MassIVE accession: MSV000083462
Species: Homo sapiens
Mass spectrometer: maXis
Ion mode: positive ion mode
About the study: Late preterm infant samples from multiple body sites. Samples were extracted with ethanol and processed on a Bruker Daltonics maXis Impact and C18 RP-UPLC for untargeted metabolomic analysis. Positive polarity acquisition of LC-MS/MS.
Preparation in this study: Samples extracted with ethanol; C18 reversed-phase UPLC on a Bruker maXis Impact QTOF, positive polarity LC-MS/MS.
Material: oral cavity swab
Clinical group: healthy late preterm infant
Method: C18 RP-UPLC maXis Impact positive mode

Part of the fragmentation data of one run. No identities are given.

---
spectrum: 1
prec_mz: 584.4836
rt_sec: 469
x: [85.105, 89.062, 97.105, 127.150, 133.088, 134.091, 141.167, 177.116, 197.231, 221.140, 227.132, 265.170, 327.207, 329.310, 371.235, 372.238, 483.379, 567.456, 568.461, 581.375, 581.408, 584.477]
I: [7, 54, 6, 9, 100, 5, 7, 50, 9, 8, 9, 5, 6, 6, 26, 5, 9, 21, 9, 5, 5, 9]

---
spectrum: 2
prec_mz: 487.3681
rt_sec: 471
x: [105.034, 109.104, 133.102, 159.121, 423.337, 427.341, 469.338, 485.354, 487.370]
I: [1, 1, 1, 1, 1, 1, 1, 11, 100]

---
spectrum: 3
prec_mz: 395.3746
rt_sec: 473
x: [81.072, 95.088, 105.072, 107.087, 109.103, 117.072, 119.088, 121.104, 131.088, 133.104, 135.120, 137.135, 145.104, 147.120, 157.104, 159.120, 161.136, 173.136, 185.136, 199.152, 213.169, 395.375]
I: [23, 26, 31, 18, 19, 15, 15, 13, 31, 51, 13, 12, 96, 51, 26, 100, 17, 29, 16, 23, 20, 63]

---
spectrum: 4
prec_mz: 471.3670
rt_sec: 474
x: [95.087, 105.034, 107.088, 143.073, 145.105, 171.105, 229.163, 365.329, 367.309, 383.338, 384.341, 409.317, 409.348, 413.327, 425.347, 426.355, 435.329, 453.344, 454.353, 455.347, 469.341, 471.373]
I: [1, 1, 1, 2, 1, 1, 1, 1, 1, 5, 2, 2, 1, 1, 4, 2, 1, 16, 7, 1, 4, 100]

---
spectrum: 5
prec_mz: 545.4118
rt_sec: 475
x: [117.093, 133.088, 233.084, 313.206, 337.111, 338.111, 389.250, 447.301, 505.341, 542.389, 543.390, 545.413]
I: [1, 1, 1, 1, 3, 1, 1, 1, 1, 1, 2, 100]

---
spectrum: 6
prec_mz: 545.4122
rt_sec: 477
x: [117.093, 121.067, 133.086, 289.259, 337.113, 389.261, 447.303, 505.347, 542.380, 543.392, 545.411]
I: [1, 1, 1, 1, 3, 1, 1, 1, 1, 2, 100]

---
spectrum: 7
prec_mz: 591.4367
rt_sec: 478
x: [411.370, 412.373, 413.376, 429.380, 589.439, 591.444]
I: [100, 33, 4, 4, 33, 3]

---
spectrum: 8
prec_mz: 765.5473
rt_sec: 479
x: [89.062, 133.087, 333.286, 337.110, 365.143, 411.376, 449.311, 450.311, 451.274, 451.322, 762.451, 762.526, 763.466, 763.522, 763.568, 765.549]
I: [2, 2, 1, 3, 1, 1, 31, 8, 1, 1, 1, 2, 1, 2, 1, 100]

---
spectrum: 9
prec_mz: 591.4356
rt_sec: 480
x: [411.370, 412.373, 413.377, 429.380, 589.438]
I: [100, 30, 4, 4, 19]

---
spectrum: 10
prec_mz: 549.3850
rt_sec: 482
x: [142.064, 200.105, 201.116, 233.082, 243.127, 337.110, 421.226, 545.412, 546.414, 547.267, 547.374, 547.414, 549.385]
I: [1, 1, 1, 1, 1, 3, 1, 1, 13, 1, 6, 5, 100]

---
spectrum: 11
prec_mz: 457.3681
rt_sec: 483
x: [121.104, 133.103, 135.120, 147.118, 149.135, 161.137, 173.135, 175.152, 187.151, 193.163, 215.146, 233.158, 283.211, 403.342, 419.337, 421.354, 422.357, 437.349, 438.352, 439.364, 440.365, 455.359]
I: [3, 3, 3, 2, 3, 2, 4, 3, 4, 4, 4, 2, 3, 3, 3, 36, 13, 15, 6, 11, 4, 100]

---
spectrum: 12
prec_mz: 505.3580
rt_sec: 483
x: [101.064, 105.033, 105.073, 107.087, 121.103, 125.099, 133.087, 156.078, 186.089, 199.100, 337.172, 338.169, 377.201, 378.204, 502.390, 503.259, 503.352, 503.393, 503.850, 505.358]
I: [1, 1, 1, 1, 1, 1, 1, 1, 1, 1, 2, 1, 1, 1, 14, 1, 3, 4, 1, 100]

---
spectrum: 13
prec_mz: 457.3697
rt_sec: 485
x: [95.088, 109.104, 121.104, 133.104, 135.119, 149.135, 173.137, 175.151, 187.153, 191.185, 193.162, 215.146, 233.196, 403.344, 421.353, 422.358, 423.362, 437.349, 438.353, 439.361, 440.368, 455.360]
I: [3, 3, 4, 4, 3, 4, 4, 5, 5, 3, 3, 4, 3, 4, 33, 11, 3, 19, 6, 9, 4, 100]

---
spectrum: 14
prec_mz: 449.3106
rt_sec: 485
x: [89.062, 95.089, 121.105, 149.135, 159.121, 362.259, 363.269, 399.338, 405.322, 447.309, 449.310]
I: [2, 1, 2, 1, 2, 2, 2, 1, 2, 3, 100]

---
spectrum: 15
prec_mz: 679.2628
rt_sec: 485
x: [215.131, 243.107, 337.110, 338.113, 365.142, 366.146, 367.149, 677.492]
I: [2, 2, 46, 10, 100, 21, 3, 14]

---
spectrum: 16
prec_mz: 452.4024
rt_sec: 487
x: [85.102, 89.061, 99.119, 133.090, 149.063, 161.136, 177.114, 215.186, 231.171, 307.266, 362.260, 389.348, 417.346, 418.354, 435.369, 437.351, 449.238, 449.310, 450.262, 450.315]
I: [7, 14, 4, 13, 7, 4, 8, 4, 3, 7, 6, 12, 22, 9, 6, 6, 5, 100, 5, 59]

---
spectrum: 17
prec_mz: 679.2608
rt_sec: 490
x: [184.074, 215.131, 337.110, 338.114, 365.142, 366.146, 367.147, 677.487]
I: [2, 2, 52, 11, 100, 20, 3, 6]

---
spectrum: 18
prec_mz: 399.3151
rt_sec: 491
x: [115.963, 121.104, 379.319, 397.299, 399.315]
I: [2, 2, 2, 13, 100]

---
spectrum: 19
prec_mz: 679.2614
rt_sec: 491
x: [337.110, 338.113, 365.142, 366.146, 367.147, 677.489]
I: [49, 9, 100, 25, 2, 6]

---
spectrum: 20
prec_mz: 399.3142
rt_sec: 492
x: [95.085, 123.119, 149.065, 215.027, 379.318, 381.329, 397.299, 399.314]
I: [3, 2, 3, 3, 2, 2, 12, 100]

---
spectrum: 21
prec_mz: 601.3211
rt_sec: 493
x: [177.032, 179.071, 197.081, 259.038, 260.042, 315.102, 316.104, 427.193, 443.187, 445.201, 471.183, 472.184, 489.195, 499.251, 500.255, 501.266, 527.247, 528.251, 545.257, 546.261, 599.421, 601.321]
I: [3, 14, 2, 15, 2, 41, 5, 2, 3, 2, 9, 2, 1, 11, 3, 5, 15, 4, 16, 4, 5, 100]

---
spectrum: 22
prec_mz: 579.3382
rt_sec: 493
x: [152.997, 162.982, 180.993, 191.013, 199.003, 216.993, 219.009, 235.004, 236.007, 237.056, 244.989, 262.999, 264.003, 281.011, 291.067, 293.120, 319.063, 337.075, 375.128, 393.139, 449.199, 576.428]
I: [8, 7, 47, 3, 10, 6, 9, 34, 3, 9, 17, 100, 7, 4, 4, 3, 14, 3, 6, 5, 7, 3]

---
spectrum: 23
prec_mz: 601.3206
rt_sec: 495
x: [177.031, 179.071, 215.048, 259.038, 315.102, 316.106, 397.109, 427.191, 443.189, 445.200, 471.182, 472.186, 499.252, 500.256, 501.268, 502.270, 527.246, 528.249, 545.257, 546.262, 599.422, 601.321]
I: [3, 12, 1, 14, 36, 5, 1, 2, 3, 1, 9, 2, 11, 3, 4, 1, 15, 3, 15, 4, 2, 100]

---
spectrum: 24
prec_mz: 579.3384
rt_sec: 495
x: [152.997, 162.982, 180.993, 191.013, 199.003, 216.993, 219.009, 235.004, 236.008, 237.057, 244.989, 263.000, 264.003, 275.072, 281.010, 291.068, 293.120, 319.063, 337.073, 375.127, 393.138, 449.201]
I: [7, 8, 47, 3, 9, 7, 8, 30, 3, 8, 19, 100, 9, 3, 4, 4, 3, 14, 3, 5, 5, 7]

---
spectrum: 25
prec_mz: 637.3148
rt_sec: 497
x: [147.120, 239.051, 295.114, 325.203, 337.029, 337.109, 338.032, 393.092, 394.097, 469.124, 525.188, 526.193, 581.252, 582.255, 583.255, 637.315]
I: [6, 4, 2, 3, 20, 3, 2, 31, 5, 5, 28, 9, 100, 34, 5, 41]

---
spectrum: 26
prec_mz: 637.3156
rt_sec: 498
x: [147.119, 239.051, 295.116, 325.205, 337.029, 337.111, 338.033, 393.093, 394.096, 469.125, 525.189, 526.191, 581.251, 582.255, 583.261, 637.313]
I: [7, 4, 3, 5, 25, 4, 3, 37, 6, 6, 33, 10, 100, 33, 5, 37]

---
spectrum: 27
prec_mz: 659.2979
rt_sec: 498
x: [133.088, 337.109, 583.259, 639.318, 656.461, 657.378, 657.466, 659.298]
I: [2, 2, 2, 3, 2, 3, 78, 100]

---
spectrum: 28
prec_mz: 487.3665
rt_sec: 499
x: [187.110, 423.329, 442.354, 485.271, 485.351, 487.368]
I: [2, 2, 3, 2, 32, 100]

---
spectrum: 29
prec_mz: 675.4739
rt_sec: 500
x: [243.105, 284.270, 337.110, 338.112, 365.142, 366.146, 637.319, 672.483, 673.495, 675.477]
I: [2, 2, 34, 3, 72, 10, 2, 4, 13, 100]

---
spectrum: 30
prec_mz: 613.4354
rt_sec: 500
x: [89.025, 117.095, 133.089, 155.075, 177.033, 177.116, 179.070, 180.993, 215.794, 259.040, 269.140, 283.268, 284.272, 315.102, 317.178, 331.097, 389.173, 543.242, 561.256, 610.422, 611.423, 613.434]
I: [2, 2, 5, 3, 3, 2, 4, 4, 2, 2, 9, 5, 3, 10, 6, 3, 5, 4, 5, 3, 7, 100]

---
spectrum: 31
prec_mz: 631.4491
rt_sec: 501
x: [121.068, 133.088, 149.100, 283.268, 284.261, 285.271, 305.161, 319.190, 319.227, 335.227, 337.109, 338.115, 425.349, 529.368, 628.451, 629.385, 629.464, 631.448]
I: [1, 1, 1, 1, 1, 1, 1, 1, 1, 1, 1, 1, 1, 1, 2, 2, 11, 100]

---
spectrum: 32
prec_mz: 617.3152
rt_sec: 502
x: [179.070, 259.040, 269.139, 275.032, 315.103, 317.177, 331.098, 331.960, 389.177, 393.976, 413.982, 415.980, 455.993, 475.998, 477.996, 487.179, 540.014, 558.023, 561.252, 614.440, 615.446, 617.315]
I: [8, 13, 21, 8, 32, 8, 7, 11, 10, 18, 14, 11, 13, 22, 35, 7, 86, 32, 11, 26, 26, 100]

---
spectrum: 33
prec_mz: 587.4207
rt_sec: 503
x: [87.045, 99.083, 108.088, 117.094, 143.036, 157.127, 175.138, 209.061, 227.096, 261.136, 265.123, 283.267, 284.273, 317.167, 331.178, 379.214, 397.224, 411.370, 558.028, 584.422, 585.439, 587.420]
I: [1, 1, 1, 1, 1, 1, 1, 1, 1, 1, 1, 1, 1, 1, 1, 1, 1, 1, 1, 1, 8, 100]

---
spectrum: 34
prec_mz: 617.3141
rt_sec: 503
x: [167.070, 179.071, 259.039, 269.140, 289.949, 315.101, 317.176, 331.099, 389.174, 393.975, 413.981, 415.983, 455.995, 476.001, 477.995, 540.013, 543.238, 558.025, 561.252, 614.441, 615.444, 617.316]
I: [6, 10, 15, 21, 9, 29, 8, 6, 17, 15, 11, 9, 16, 21, 37, 89, 9, 35, 9, 20, 21, 100]

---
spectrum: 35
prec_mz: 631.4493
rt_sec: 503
x: [89.060, 133.089, 149.061, 261.112, 283.264, 284.269, 305.161, 319.225, 321.249, 331.216, 333.168, 333.199, 335.225, 337.115, 351.224, 427.358, 628.413, 628.919, 629.251, 629.351, 629.459, 631.448]
I: [2, 3, 2, 1, 2, 1, 2, 3, 1, 3, 2, 1, 3, 2, 1, 1, 11, 5, 1, 2, 24, 100]

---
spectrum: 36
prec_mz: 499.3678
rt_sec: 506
x: [173.088, 441.230, 455.342, 496.335, 496.373, 497.284, 497.386, 499.368]
I: [1, 1, 1, 1, 1, 1, 7, 100]

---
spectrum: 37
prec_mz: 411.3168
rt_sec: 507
x: [109.103, 121.101, 123.116, 135.082, 145.106, 147.120, 159.125, 191.110, 229.194, 324.284, 393.344, 409.331, 411.313]
I: [3, 3, 2, 2, 2, 4, 3, 3, 2, 3, 3, 3, 100]

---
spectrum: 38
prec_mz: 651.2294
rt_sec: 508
x: [309.283, 337.110, 338.114, 339.113]
I: [13, 100, 20, 3]

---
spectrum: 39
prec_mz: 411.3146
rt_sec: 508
x: [123.118, 135.121, 149.062, 161.140, 409.311, 411.314]
I: [4, 3, 3, 3, 4, 100]

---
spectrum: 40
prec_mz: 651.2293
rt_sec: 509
x: [309.284, 310.284, 337.109, 338.113, 339.113]
I: [13, 3, 100, 19, 3]

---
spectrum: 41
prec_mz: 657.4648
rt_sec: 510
x: [127.115, 133.089, 177.120, 309.282, 310.288, 337.114, 338.115, 339.119, 340.116, 653.948, 654.385, 654.444, 654.487, 655.398, 655.444, 657.464]
I: [1, 2, 1, 1, 2, 1, 2, 1, 1, 1, 1, 1, 1, 1, 4, 100]

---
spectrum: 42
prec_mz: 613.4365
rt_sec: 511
x: [95.087, 133.086, 135.118, 165.133, 275.113, 295.240, 309.286, 310.286, 311.286, 317.176, 337.109, 427.362, 428.376, 609.933, 610.349, 610.411, 611.414, 611.793, 611.914, 613.436]
I: [1, 1, 1, 1, 1, 1, 1, 1, 1, 4, 1, 2, 1, 1, 1, 1, 12, 1, 9, 100]

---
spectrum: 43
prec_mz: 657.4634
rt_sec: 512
x: [89.061, 133.087, 177.118, 310.286, 311.293, 319.140, 337.116, 338.117, 339.115, 340.119, 365.138, 653.948, 654.403, 654.456, 655.382, 655.453, 657.465]
I: [3, 4, 3, 2, 2, 2, 3, 3, 4, 3, 3, 2, 2, 7, 4, 9, 100]

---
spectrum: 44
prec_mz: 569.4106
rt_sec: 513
x: [123.116, 133.088, 177.113, 311.298, 368.359, 567.389, 567.427, 569.409]
I: [1, 2, 1, 1, 3, 3, 2, 100]

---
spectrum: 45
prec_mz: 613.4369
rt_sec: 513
x: [133.085, 295.237, 317.177, 337.108, 427.360, 610.356, 610.406, 611.413, 611.918, 613.436]
I: [4, 2, 13, 3, 2, 5, 7, 18, 13, 100]

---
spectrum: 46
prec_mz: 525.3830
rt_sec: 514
x: [147.118, 211.088, 251.060, 289.184, 522.350, 522.602, 523.364, 523.606, 525.382]
I: [1, 1, 1, 1, 2, 5, 12, 4, 100]

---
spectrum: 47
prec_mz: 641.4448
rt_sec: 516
x: [117.092, 133.088, 157.105, 157.126, 175.137, 227.131, 305.159, 313.201, 325.204, 326.212, 331.215, 337.108, 365.350, 389.257, 447.303, 505.338, 563.389, 638.437, 638.923, 639.389, 639.428, 641.446]
I: [2, 1, 2, 1, 1, 1, 6, 1, 9, 1, 1, 8, 1, 2, 1, 2, 1, 1, 1, 2, 3, 100]

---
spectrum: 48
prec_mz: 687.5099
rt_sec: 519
x: [89.062, 117.091, 227.130, 297.282, 337.115, 349.188, 350.196, 351.085, 449.337, 684.440, 684.493, 685.495, 687.512]
I: [2, 2, 3, 2, 4, 15, 3, 2, 2, 3, 3, 37, 100]

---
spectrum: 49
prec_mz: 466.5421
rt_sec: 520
x: [119.085, 121.101, 159.118, 311.297, 368.360, 463.327, 466.540]
I: [4, 3, 3, 4, 7, 6, 100]

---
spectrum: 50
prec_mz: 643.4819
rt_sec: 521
x: [305.111, 305.162, 325.207, 326.206, 337.109, 338.110, 640.436, 640.936, 641.450, 641.947, 643.483]
I: [2, 28, 5, 3, 3, 4, 60, 46, 59, 30, 100]

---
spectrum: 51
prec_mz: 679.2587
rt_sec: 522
x: [337.109, 338.112, 365.141, 366.145, 367.146, 677.462]
I: [45, 8, 100, 22, 3, 3]

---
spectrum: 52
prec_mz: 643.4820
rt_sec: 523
x: [125.097, 283.264, 305.158, 306.164, 325.203, 326.207, 337.112, 338.109, 485.367, 640.435, 640.937, 641.458, 641.763, 641.942, 643.483]
I: [2, 2, 17, 3, 4, 3, 4, 2, 2, 57, 45, 47, 2, 18, 100]

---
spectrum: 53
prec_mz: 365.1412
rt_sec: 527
x: [95.086, 105.033, 105.072, 107.087, 109.105, 145.104, 147.117, 157.106, 159.119, 243.101, 365.141]
I: [5, 5, 4, 5, 3, 9, 4, 3, 12, 4, 100]

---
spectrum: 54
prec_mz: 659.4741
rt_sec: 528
x: [108.089, 115.077, 117.092, 157.105, 175.136, 186.126, 233.180, 305.163, 313.201, 331.213, 371.244, 389.255, 390.260, 447.300, 505.343, 506.344, 563.379, 564.388, 621.423, 622.428, 657.500, 659.476]
I: [10, 11, 57, 10, 34, 10, 21, 26, 13, 22, 10, 47, 9, 39, 26, 10, 26, 11, 25, 9, 100, 20]

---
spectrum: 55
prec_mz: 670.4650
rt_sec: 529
x: [117.094, 157.106, 157.126, 175.136, 197.117, 233.179, 313.203, 325.202, 331.209, 365.141, 366.145, 371.245, 389.257, 407.212, 447.298, 505.341, 563.382, 621.422, 667.450, 667.506, 668.523, 670.465]
I: [2, 1, 1, 2, 1, 1, 1, 1, 1, 2, 1, 1, 2, 2, 2, 1, 2, 1, 2, 3, 2, 100]

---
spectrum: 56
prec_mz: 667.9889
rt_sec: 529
x: [99.080, 117.092, 157.108, 157.125, 175.137, 186.129, 233.181, 313.200, 325.203, 331.213, 337.108, 365.145, 389.257, 390.252, 407.207, 447.300, 487.339, 505.341, 563.390, 621.430, 664.474, 665.498]
I: [16, 36, 19, 14, 41, 16, 20, 22, 28, 18, 14, 36, 31, 12, 14, 45, 12, 29, 24, 44, 17, 100]

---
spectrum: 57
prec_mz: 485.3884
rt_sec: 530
x: [105.033, 163.074, 485.388]
I: [3, 4, 100]

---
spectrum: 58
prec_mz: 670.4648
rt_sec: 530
x: [115.076, 117.094, 157.126, 175.133, 186.128, 215.150, 278.995, 325.210, 331.215, 365.141, 389.252, 407.210, 447.304, 505.339, 563.370, 621.429, 667.386, 667.460, 667.522, 667.954, 668.516, 670.464]
I: [1, 3, 1, 1, 1, 1, 1, 1, 1, 2, 3, 2, 2, 2, 1, 2, 1, 2, 4, 1, 1, 100]

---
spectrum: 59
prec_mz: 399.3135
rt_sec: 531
x: [115.966, 117.960, 133.974, 397.334, 399.313]
I: [7, 5, 4, 28, 100]

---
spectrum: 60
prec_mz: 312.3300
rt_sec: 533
x: [88.077, 105.035, 149.062, 150.063, 312.331]
I: [11, 46, 100, 7, 88]
